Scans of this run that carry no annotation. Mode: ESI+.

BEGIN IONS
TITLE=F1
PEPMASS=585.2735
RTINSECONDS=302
265.966 40
298.804 40
299.179 41
411.193 39
441.227 42
472.662 44
503.133 42
511.232 49
512.236 122
531.058 41
541.277 46
549.693 41
570.160 53
585.269 999
END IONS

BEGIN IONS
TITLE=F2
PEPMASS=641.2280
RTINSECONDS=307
208.061 56
250.179 90
363.269 54
492.220 83
495.205 119
509.180 121
510.181 65
519.193 54
538.215 63
542.219 55
554.214 148
581.201 80
595.169 56
641.224 999
END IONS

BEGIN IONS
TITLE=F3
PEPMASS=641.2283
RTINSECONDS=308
266.973 77
363.263 118
450.756 88
492.225 78
509.171 99
510.223 80
513.255 80
537.213 83
544.243 88
554.220 107
567.023 86
581.205 123
581.287 80
641.224 999
END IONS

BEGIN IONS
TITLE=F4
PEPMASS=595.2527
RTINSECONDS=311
146.059 112
207.017 84
264.974 162
282.983 100
295.195 103
348.282 87
364.923 85
425.074 84
444.256 91
507.607 92
529.153 89
530.252 85
592.878 126
595.249 999
END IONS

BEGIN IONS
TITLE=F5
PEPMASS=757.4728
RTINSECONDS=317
333.188 43
363.226 46
475.875 44
502.205 43
522.217 52
523.182 48
576.762 52
578.915 54
594.204 43
598.856 46
599.250 50
693.720 49
725.384 46
757.469 999
END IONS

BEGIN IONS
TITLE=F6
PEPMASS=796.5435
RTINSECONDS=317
131.073 176
133.086 157
166.099 179
177.132 157
233.188 214
277.220 192
294.097 145
301.031 148
407.190 151
553.068 141
702.360 148
735.227 173
737.846 160
796.538 999
END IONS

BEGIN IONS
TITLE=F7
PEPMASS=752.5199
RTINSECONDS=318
121.064 184
133.085 249
147.086 440
165.087 188
169.116 196
183.037 200
233.188 428
234.191 196
247.208 192
275.244 224
277.220 351
295.145 192
512.165 188
752.514 999
END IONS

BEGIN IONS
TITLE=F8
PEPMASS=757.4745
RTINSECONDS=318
67.095 16
221.138 15
243.939 17
279.168 13
287.150 21
485.668 14
501.327 17
527.557 13
602.065 21
736.494 25
741.619 16
747.777 13
753.525 36
757.471 999
END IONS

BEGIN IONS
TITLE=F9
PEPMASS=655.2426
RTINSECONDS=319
250.181 344
363.263 175
476.352 162
523.199 170
524.201 105
525.213 113
534.224 108
539.228 196
541.234 128
551.218 108
553.205 155
568.228 424
569.233 105
655.241 999
END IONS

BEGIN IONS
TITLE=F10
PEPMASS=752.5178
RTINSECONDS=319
121.066 123
133.086 240
147.071 128
177.110 123
211.132 135
230.272 120
233.191 140
271.018 146
277.215 153
497.263 125
694.313 120
708.386 125
735.484 161
752.513 999
END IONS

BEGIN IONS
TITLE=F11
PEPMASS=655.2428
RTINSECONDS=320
506.226 74
523.198 84
524.202 51
524.234 54
525.208 49
534.227 47
539.234 169
540.236 153
553.212 121
554.206 54
568.231 395
569.234 84
596.228 62
655.240 999
END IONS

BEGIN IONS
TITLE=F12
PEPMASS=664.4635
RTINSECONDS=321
137.059 70
140.053 67
165.091 91
233.189 252
242.100 72
499.222 78
502.351 71
503.469 74
524.718 70
537.223 68
575.224 77
618.803 75
658.676 74
664.465 999
END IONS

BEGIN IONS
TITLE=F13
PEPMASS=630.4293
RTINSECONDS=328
250.180 173
272.161 160
278.217 74
363.270 76
385.241 68
403.253 76
498.326 135
515.389 61
625.392 64
626.396 328
627.397 999
628.244 71
628.397 392
630.423 290
END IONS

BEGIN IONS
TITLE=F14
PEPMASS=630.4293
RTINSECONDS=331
154.990 324
223.196 257
226.947 247
250.179 781
272.163 700
273.134 233
290.174 538
292.133 243
303.199 309
370.165 228
385.249 381
415.052 257
498.325 628
630.426 999
END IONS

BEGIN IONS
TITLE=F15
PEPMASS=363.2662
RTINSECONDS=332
63.887 85
108.082 77
158.967 87
185.010 73
196.136 83
212.093 79
222.187 95
293.203 72
303.124 70
325.268 77
331.692 104
332.697 130
361.234 999
363.261 182
END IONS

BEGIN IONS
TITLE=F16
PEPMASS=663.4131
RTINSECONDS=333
196.139 75
198.139 62
222.180 78
249.158 79
250.176 125
251.180 80
272.161 117
303.202 72
304.207 61
403.256 61
414.233 143
476.348 61
498.331 134
663.407 999
END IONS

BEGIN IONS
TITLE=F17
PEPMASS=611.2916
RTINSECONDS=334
224.200 112
250.176 323
251.178 139
421.233 123
465.234 121
467.807 96
494.261 119
523.246 98
525.984 100
538.252 285
551.276 102
567.295 298
572.224 100
611.286 999
END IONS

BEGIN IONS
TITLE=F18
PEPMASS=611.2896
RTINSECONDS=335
421.243 108
465.224 212
466.230 108
467.239 150
494.268 122
495.271 125
498.399 130
538.254 400
538.321 125
539.258 157
565.274 128
567.300 136
569.292 138
611.285 999
END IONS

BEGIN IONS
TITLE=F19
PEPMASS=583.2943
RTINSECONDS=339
140.053 90
364.049 78
407.223 108
477.213 73
492.194 92
495.271 100
523.244 82
524.273 93
526.049 77
536.097 85
539.088 73
581.266 80
581.362 177
583.292 999
END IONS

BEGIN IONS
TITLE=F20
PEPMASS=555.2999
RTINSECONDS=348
133.090 99
188.120 80
237.161 85
247.180 85
318.083 89
420.822 79
443.849 79
467.296 87
511.242 138
523.271 171
524.279 113
539.847 101
553.251 87
555.299 999
END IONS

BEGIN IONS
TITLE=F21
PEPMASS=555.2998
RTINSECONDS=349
199.116 26
423.250 30
435.253 41
450.469 30
461.262 29
465.262 34
466.264 26
467.252 33
493.262 61
505.253 31
510.252 43
523.270 94
524.279 42
555.297 999
END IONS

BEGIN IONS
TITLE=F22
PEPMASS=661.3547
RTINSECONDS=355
140.054 88
187.103 85
220.136 91
223.186 82
251.186 188
252.183 85
345.099 91
365.267 79
478.360 142
516.832 74
524.182 77
658.298 91
659.353 999
661.356 424
END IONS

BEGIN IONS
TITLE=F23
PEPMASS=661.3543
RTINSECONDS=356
189.082 58
250.180 90
251.181 109
253.185 98
287.141 67
357.851 58
364.267 127
365.268 70
478.352 96
658.383 103
659.236 65
659.354 999
659.461 59
661.347 493
END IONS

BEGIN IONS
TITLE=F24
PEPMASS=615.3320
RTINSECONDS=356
199.099 85
199.127 86
214.121 82
221.132 80
335.257 82
454.189 94
475.180 82
512.240 97
586.284 79
594.266 82
611.375 80
613.263 146
613.345 102
615.327 999
END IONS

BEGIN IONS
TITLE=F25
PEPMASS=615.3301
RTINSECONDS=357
155.074 28
183.098 43
185.059 36
255.111 29
267.152 33
322.135 28
339.128 46
486.913 28
587.170 30
612.257 45
612.362 47
613.273 45
613.349 65
615.326 999
END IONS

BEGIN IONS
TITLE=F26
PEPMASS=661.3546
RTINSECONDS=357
128.953 37
201.072 38
250.179 47
251.184 80
252.181 50
286.844 36
364.265 63
476.343 37
495.253 36
591.223 39
657.379 58
658.266 53
659.353 999
661.354 353
END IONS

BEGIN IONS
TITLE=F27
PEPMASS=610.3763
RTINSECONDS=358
157.046 188
162.939 170
213.088 174
267.153 586
267.207 177
269.149 275
327.663 214
368.738 228
398.197 185
548.891 210
573.349 203
593.345 308
608.384 192
610.370 999
END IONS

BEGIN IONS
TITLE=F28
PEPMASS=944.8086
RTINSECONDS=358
408.948 105
410.945 211
412.940 221
444.923 240
446.920 235
448.913 187
450.922 117
480.903 336
481.902 129
482.898 999
483.902 382
484.895 909
486.890 221
488.884 200
END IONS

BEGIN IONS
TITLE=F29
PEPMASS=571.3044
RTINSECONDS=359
111.057 118
184.112 100
192.941 114
269.146 98
303.134 125
394.816 104
400.245 114
428.845 125
462.198 114
524.862 118
542.119 98
569.234 161
569.300 141
571.307 999
END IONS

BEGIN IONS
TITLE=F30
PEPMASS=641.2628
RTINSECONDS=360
466.264 75
491.210 115
502.235 129
538.246 84
539.221 69
554.252 120
555.257 144
556.247 74
581.244 98
582.233 65
593.219 70
623.246 67
639.407 113
641.260 999
END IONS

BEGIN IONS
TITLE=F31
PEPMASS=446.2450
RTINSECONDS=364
235.098 26
268.106 27
309.943 25
329.030 26
365.143 37
384.309 26
387.041 28
387.350 30
390.341 29
401.935 26
402.961 26
435.382 27
442.160 30
446.243 999
END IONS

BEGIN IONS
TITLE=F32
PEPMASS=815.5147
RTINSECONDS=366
129.986 102
383.275 97
404.280 99
410.132 111
422.174 106
431.051 111
465.233 129
488.865 102
507.152 102
547.046 99
559.183 97
800.323 97
801.190 104
815.515 999
END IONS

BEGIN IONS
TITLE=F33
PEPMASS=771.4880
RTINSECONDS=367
183.055 113
265.090 92
292.154 82
427.103 80
434.095 101
448.262 117
567.137 88
601.776 80
618.243 82
619.258 82
660.843 82
715.282 92
745.765 88
771.483 999
END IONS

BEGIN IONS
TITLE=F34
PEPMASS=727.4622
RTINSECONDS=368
167.108 50
184.066 51
191.148 73
214.121 76
226.953 63
277.218 50
581.253 57
596.276 58
630.296 55
657.209 56
666.415 53
687.573 51
707.976 52
727.458 999
END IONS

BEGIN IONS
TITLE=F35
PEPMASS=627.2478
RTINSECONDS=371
220.938 69
270.995 66
301.139 149
406.220 74
416.160 66
424.893 86
522.219 76
548.915 69
568.233 199
569.236 100
570.246 66
581.244 68
625.425 110
627.244 999
END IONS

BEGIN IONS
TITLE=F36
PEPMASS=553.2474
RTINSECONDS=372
140.050 89
277.236 84
303.131 84
336.097 94
409.233 110
452.238 94
453.232 103
479.248 84
480.208 88
509.250 96
525.254 106
550.350 106
551.353 322
553.243 999
END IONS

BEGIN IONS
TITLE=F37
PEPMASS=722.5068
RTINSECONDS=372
133.161 150
139.073 171
193.132 150
247.205 254
250.177 244
261.113 147
291.235 272
519.252 150
564.156 144
625.793 144
632.162 150
705.471 195
719.250 150
722.507 999
END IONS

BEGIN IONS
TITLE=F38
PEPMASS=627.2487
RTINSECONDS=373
263.130 34
301.143 118
424.901 37
495.203 48
496.214 46
505.247 34
523.233 38
554.219 63
568.233 212
569.233 46
600.566 34
610.267 34
625.276 50
627.244 999
END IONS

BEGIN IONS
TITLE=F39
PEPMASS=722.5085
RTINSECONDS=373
133.090 147
226.951 144
227.118 165
244.169 169
247.202 153
250.177 215
429.184 144
548.281 150
556.763 169
560.187 144
573.402 162
608.297 147
615.273 144
722.506 999
END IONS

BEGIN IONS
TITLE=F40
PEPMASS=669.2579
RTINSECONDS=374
515.209 130
533.216 112
537.244 94
553.244 352
554.252 226
555.248 170
567.218 164
568.229 171
580.216 97
582.245 419
583.254 171
609.211 97
667.237 370
669.257 999
END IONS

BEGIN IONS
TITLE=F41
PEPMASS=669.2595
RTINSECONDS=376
511.232 35
533.222 32
539.227 43
553.244 73
554.247 78
555.251 23
565.240 29
567.224 91
568.223 41
582.245 151
583.249 68
584.244 27
667.239 61
669.256 999
END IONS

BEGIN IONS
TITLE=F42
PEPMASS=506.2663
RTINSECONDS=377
116.068 55
151.077 53
171.065 64
192.105 119
214.083 58
335.218 56
356.667 64
403.213 55
426.298 55
430.041 55
436.254 57
469.492 59
504.657 57
506.267 999
END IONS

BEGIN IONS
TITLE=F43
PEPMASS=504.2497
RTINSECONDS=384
294.934 203
359.211 281
359.269 226
381.027 183
381.193 293
382.704 180
397.179 211
421.219 336
432.774 180
448.132 238
486.343 449
501.278 215
502.380 269
504.249 999
END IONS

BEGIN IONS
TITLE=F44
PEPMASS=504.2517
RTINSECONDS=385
132.992 201
155.099 205
267.003 186
291.077 190
381.200 213
418.889 201
461.870 182
468.243 209
470.287 182
485.332 252
488.193 217
501.274 271
502.382 221
504.249 999
END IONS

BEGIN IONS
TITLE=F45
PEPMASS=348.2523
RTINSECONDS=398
92.933 80
107.970 67
192.941 65
199.130 58
250.964 64
270.311 59
287.235 64
291.032 68
306.080 73
314.970 77
320.006 64
327.155 82
336.198 61
348.251 999
END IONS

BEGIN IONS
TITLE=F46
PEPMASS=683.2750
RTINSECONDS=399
226.944 80
491.235 66
505.220 54
523.237 77
539.225 63
553.246 319
554.249 81
565.235 65
567.223 166
568.235 73
582.247 415
583.246 92
594.208 54
683.269 999
END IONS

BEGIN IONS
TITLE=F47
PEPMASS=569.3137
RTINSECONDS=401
130.045 77
296.991 70
407.219 76
421.229 165
428.833 76
442.232 91
461.256 139
466.242 104
482.274 76
495.271 151
542.290 70
553.269 74
566.360 82
567.297 999
END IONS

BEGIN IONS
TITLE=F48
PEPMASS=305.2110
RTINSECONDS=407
95.090 12
113.008 12
113.050 12
149.031 12
206.113 13
244.175 14
252.100 13
252.129 14
253.097 19
275.224 14
289.222 13
303.110 23
303.245 12
305.209 999
END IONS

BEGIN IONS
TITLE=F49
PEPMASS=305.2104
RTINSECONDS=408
84.985 16
120.047 14
135.005 13
149.021 14
156.025 13
191.027 14
247.120 15
281.046 14
287.198 14
287.239 23
289.128 14
290.052 15
303.122 31
305.209 999
END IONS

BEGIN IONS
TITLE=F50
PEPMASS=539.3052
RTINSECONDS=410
421.236 30
422.242 19
434.244 39
435.251 86
436.257 47
437.260 21
448.263 16
463.279 23
494.267 23
495.277 18
507.273 111
508.276 41
509.276 17
539.302 999
END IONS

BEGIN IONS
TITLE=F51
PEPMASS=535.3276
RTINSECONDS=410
420.221 133
421.236 636
422.250 90
433.240 145
434.246 306
435.252 754
436.263 186
448.261 144
451.243 118
463.282 106
479.247 144
494.267 223
507.273 999
535.323 285
END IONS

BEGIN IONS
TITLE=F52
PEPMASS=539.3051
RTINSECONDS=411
406.209 9
421.239 57
422.244 14
434.246 37
435.255 95
436.258 39
451.250 16
463.285 18
464.287 11
494.265 15
507.275 113
508.280 47
509.278 11
539.303 999
END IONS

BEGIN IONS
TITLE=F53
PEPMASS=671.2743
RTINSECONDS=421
226.956 83
325.211 87
483.207 162
495.714 111
521.221 148
578.799 84
583.260 118
584.259 129
594.246 125
654.249 122
667.387 95
668.402 95
669.263 125
671.269 999
END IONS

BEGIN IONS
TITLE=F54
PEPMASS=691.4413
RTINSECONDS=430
376.313 61
411.227 54
418.877 51
434.311 52
442.259 63
498.102 56
517.149 52
554.861 53
597.347 54
602.231 68
604.122 54
643.350 58
652.891 60
691.441 999
END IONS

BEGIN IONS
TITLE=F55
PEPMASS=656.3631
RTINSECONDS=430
140.060 126
206.122 108
319.056 124
323.859 124
424.221 110
434.295 110
436.273 110
493.261 356
494.279 180
519.247 108
535.268 205
620.363 117
653.280 110
656.360 999
END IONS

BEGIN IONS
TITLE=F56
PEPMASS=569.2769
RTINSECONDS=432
158.102 86
313.327 91
362.926 115
395.232 83
406.232 101
425.206 73
439.201 76
445.293 80
468.260 81
481.222 182
507.012 91
541.279 89
564.170 73
569.276 999
END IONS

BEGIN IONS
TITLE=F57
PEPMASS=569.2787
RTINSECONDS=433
423.220 152
424.227 57
430.907 31
467.211 72
467.260 32
478.235 31
481.227 66
482.223 42
496.246 108
509.254 35
541.277 93
542.279 35
567.299 59
569.275 999
END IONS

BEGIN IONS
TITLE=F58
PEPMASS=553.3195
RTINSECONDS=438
224.158 102
238.148 107
370.702 115
420.226 142
435.249 186
464.349 131
477.228 153
507.281 404
507.361 102
533.341 118
550.824 120
551.261 999
551.351 253
553.316 351
END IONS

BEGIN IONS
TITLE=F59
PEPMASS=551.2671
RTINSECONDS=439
132.989 29
305.141 27
448.276 29
449.199 32
450.244 29
461.231 26
462.241 39
462.289 26
463.209 68
479.255 31
523.271 58
532.726 27
548.356 27
551.266 999
END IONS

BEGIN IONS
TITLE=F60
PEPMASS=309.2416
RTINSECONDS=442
115.074 35
117.091 34
149.132 48
195.115 34
229.075 40
251.116 73
252.139 41
253.157 35
263.256 38
265.168 58
266.086 38
267.227 40
307.150 78
309.242 999
END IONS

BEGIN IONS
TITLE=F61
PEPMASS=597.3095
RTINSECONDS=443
149.061 42
186.084 39
229.132 37
292.192 41
310.246 41
331.218 43
451.250 42
509.245 49
521.681 47
524.277 72
525.295 68
541.291 88
595.383 163
597.308 999
END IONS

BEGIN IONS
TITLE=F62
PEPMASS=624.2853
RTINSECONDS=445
492.283 69
501.234 175
518.251 101
519.241 90
520.274 82
546.250 94
547.252 108
549.293 73
581.287 66
606.269 999
607.277 421
608.281 112
622.269 95
624.280 955
END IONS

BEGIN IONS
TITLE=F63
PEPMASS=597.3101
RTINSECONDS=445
333.031 55
395.219 65
451.249 136
451.331 50
465.276 70
509.258 68
524.277 82
540.267 58
541.277 108
586.071 51
587.281 56
595.378 139
595.470 52
597.305 999
END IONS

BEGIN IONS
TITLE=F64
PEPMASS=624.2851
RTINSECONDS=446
488.219 48
501.224 103
502.231 55
503.243 61
504.241 45
519.264 39
530.251 91
537.271 53
546.252 73
547.254 83
606.271 804
607.273 307
608.278 71
624.283 999
END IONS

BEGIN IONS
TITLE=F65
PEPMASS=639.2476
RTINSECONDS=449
322.260 70
493.219 152
495.245 68
503.207 97
521.210 69
552.240 253
553.239 93
566.201 141
567.266 93
568.273 74
580.246 75
603.354 83
635.427 77
639.248 999
END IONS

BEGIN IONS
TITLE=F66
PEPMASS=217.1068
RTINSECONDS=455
134.084 71
146.996 64
170.921 54
173.988 99
175.981 76
188.128 85
211.201 68
214.086 61
215.092 73
215.130 71
215.226 66
217.107 999
END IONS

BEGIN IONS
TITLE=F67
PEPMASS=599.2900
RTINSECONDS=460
226.951 26
453.224 53
454.229 36
507.190 21
508.237 20
511.232 31
512.238 21
525.251 29
526.252 54
527.270 36
596.389 30
597.234 60
597.306 29
599.287 999
END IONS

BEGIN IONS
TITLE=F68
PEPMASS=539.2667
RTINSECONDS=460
433.235 52
434.242 56
437.225 52
465.224 49
465.267 51
475.246 51
478.233 47
493.260 177
494.266 54
511.265 108
521.249 198
522.251 160
537.243 85
539.263 999
END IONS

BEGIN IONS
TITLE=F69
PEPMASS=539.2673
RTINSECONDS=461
283.259 31
409.243 35
449.239 68
451.210 55
475.246 68
493.258 133
494.256 31
507.494 47
510.255 35
511.262 55
521.253 157
522.260 70
537.247 200
539.265 999
END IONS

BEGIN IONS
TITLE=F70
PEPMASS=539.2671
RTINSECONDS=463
265.962 103
434.248 80
436.225 81
437.224 98
449.197 81
471.314 80
480.488 96
498.482 79
521.251 136
536.320 129
536.572 89
537.252 999
537.332 100
539.263 809
END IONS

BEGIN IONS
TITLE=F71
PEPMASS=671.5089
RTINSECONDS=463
95.063 49
134.095 53
158.965 52
369.282 50
434.270 52
493.369 47
501.336 52
579.264 51
582.339 48
585.330 51
668.401 50
669.292 105
669.397 51
671.504 999
END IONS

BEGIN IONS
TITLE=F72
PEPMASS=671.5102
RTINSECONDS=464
226.959 22
324.988 24
401.933 22
430.908 21
463.200 23
510.460 40
600.946 24
604.273 22
621.672 23
657.454 24
660.144 25
669.254 54
669.417 29
671.506 999
END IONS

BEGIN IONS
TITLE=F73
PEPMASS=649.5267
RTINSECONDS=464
123.116 132
135.114 88
151.146 86
281.286 88
421.456 116
433.439 262
434.447 236
451.450 262
452.445 303
469.463 234
470.468 139
487.470 999
488.475 520
489.472 181
END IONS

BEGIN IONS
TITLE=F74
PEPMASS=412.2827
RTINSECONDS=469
158.957 81
179.102 64
211.066 86
219.092 81
257.949 71
278.121 111
296.055 73
374.320 71
377.280 66
392.728 76
395.236 79
395.347 71
396.658 68
412.277 999
END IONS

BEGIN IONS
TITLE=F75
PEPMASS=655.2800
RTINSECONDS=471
425.196 38
481.191 51
521.213 45
551.242 46
552.225 80
554.218 39
567.265 39
582.245 62
583.247 48
596.259 103
597.266 151
598.276 69
637.254 39
655.275 999
END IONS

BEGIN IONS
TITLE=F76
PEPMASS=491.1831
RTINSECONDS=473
98.007 147
136.113 117
140.052 595
141.059 227
158.927 122
308.152 126
444.365 108
455.522 110
473.194 342
473.685 188
474.715 140
478.187 142
488.786 133
491.181 999
END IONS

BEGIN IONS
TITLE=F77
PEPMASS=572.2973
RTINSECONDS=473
245.087 196
453.237 257
466.224 257
467.240 523
468.248 300
483.221 265
521.653 227
522.267 281
526.248 300
539.274 430
540.271 481
569.306 277
570.315 400
572.292 999
END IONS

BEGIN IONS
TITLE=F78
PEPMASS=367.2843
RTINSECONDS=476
132.102 270
141.134 90
142.088 81
232.103 81
300.162 85
301.185 78
305.273 108
324.185 90
333.656 86
342.254 85
346.231 83
350.276 78
365.168 154
367.282 999
END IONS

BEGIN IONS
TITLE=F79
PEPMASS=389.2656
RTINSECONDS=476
120.991 83
147.117 74
166.084 83
191.107 93
204.135 74
210.115 102
236.114 76
297.842 69
305.116 95
328.785 90
330.114 85
371.261 71
387.200 93
389.264 999
END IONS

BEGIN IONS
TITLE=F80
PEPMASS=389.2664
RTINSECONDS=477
102.977 36
120.991 44
133.088 56
165.169 42
166.998 51
167.080 51
227.202 41
276.768 42
278.034 35
317.260 44
327.261 111
341.283 37
364.140 41
389.264 999
END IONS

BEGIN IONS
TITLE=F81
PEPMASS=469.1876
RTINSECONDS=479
98.007 106
140.052 490
429.252 422
430.255 119
451.195 553
451.348 94
451.699 382
452.199 159
452.698 185
453.193 237
463.869 88
466.533 431
467.539 185
469.184 999
END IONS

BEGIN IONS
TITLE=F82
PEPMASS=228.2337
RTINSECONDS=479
95.082 57
105.939 65
119.057 62
128.948 54
142.989 50
145.936 64
174.096 62
185.105 52
186.959 60
195.064 64
210.219 61
222.995 49
226.180 57
228.232 999
END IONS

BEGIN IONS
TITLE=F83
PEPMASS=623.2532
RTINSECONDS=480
477.227 70
478.238 42
491.208 167
492.208 88
492.247 54
501.231 84
519.243 76
536.241 167
537.248 131
563.235 55
564.226 56
579.260 55
621.400 67
623.251 999
END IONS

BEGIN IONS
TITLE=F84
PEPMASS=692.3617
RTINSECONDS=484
140.051 203
144.100 108
200.948 104
226.953 256
288.921 122
309.288 111
338.937 106
374.336 115
424.887 164
445.158 115
458.232 115
544.174 102
625.305 102
692.355 999
END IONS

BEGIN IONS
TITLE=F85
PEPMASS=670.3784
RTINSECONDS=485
327.160 20
421.240 45
422.243 40
479.243 36
480.270 20
493.261 55
494.262 57
533.254 23
596.341 117
597.345 63
611.358 23
638.350 51
639.356 28
670.375 999
END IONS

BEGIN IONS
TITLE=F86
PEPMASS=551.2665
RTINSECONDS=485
329.203 94
355.255 85
370.104 105
407.229 113
448.231 174
462.237 105
476.218 114
485.729 89
524.272 116
533.251 245
534.264 185
549.247 163
549.443 117
551.264 999
END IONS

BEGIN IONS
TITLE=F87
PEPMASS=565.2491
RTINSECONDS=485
158.975 427
433.239 683
462.854 435
491.243 692
492.251 999
493.261 640
506.257 649
521.272 478
538.259 427
550.259 760
562.054 504
562.472 598
563.204 444
563.404 495
END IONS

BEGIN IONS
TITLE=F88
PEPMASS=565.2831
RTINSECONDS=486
223.173 73
226.953 89
414.270 61
433.229 98
433.345 66
457.691 66
475.172 63
491.250 116
492.251 193
493.259 180
494.253 82
507.276 103
562.308 71
565.281 999
END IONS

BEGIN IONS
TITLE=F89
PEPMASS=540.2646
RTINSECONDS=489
200.948 60
260.104 126
265.964 106
332.966 61
373.274 60
424.172 63
489.495 66
493.210 64
493.740 61
497.800 67
515.191 61
516.711 66
523.309 65
540.264 999
END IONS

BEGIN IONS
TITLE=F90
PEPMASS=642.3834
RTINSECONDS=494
226.952 58
434.240 58
447.253 56
448.264 53
465.262 44
595.327 74
610.354 999
611.357 367
612.363 166
613.366 56
639.412 100
640.269 65
640.415 93
642.378 272
END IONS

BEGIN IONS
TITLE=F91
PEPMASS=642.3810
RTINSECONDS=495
250.174 38
279.976 37
435.258 46
447.254 48
465.261 54
609.344 38
610.353 999
611.357 294
612.357 138
613.372 59
639.406 162
640.276 44
640.413 92
642.384 109
END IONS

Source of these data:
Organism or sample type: Cyanobacteria
Acquired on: maXis
Preparation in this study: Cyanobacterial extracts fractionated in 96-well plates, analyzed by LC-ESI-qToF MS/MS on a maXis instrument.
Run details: method: LC-ESI-qToF MS/MS, maXis
Study: Cyanobacteria
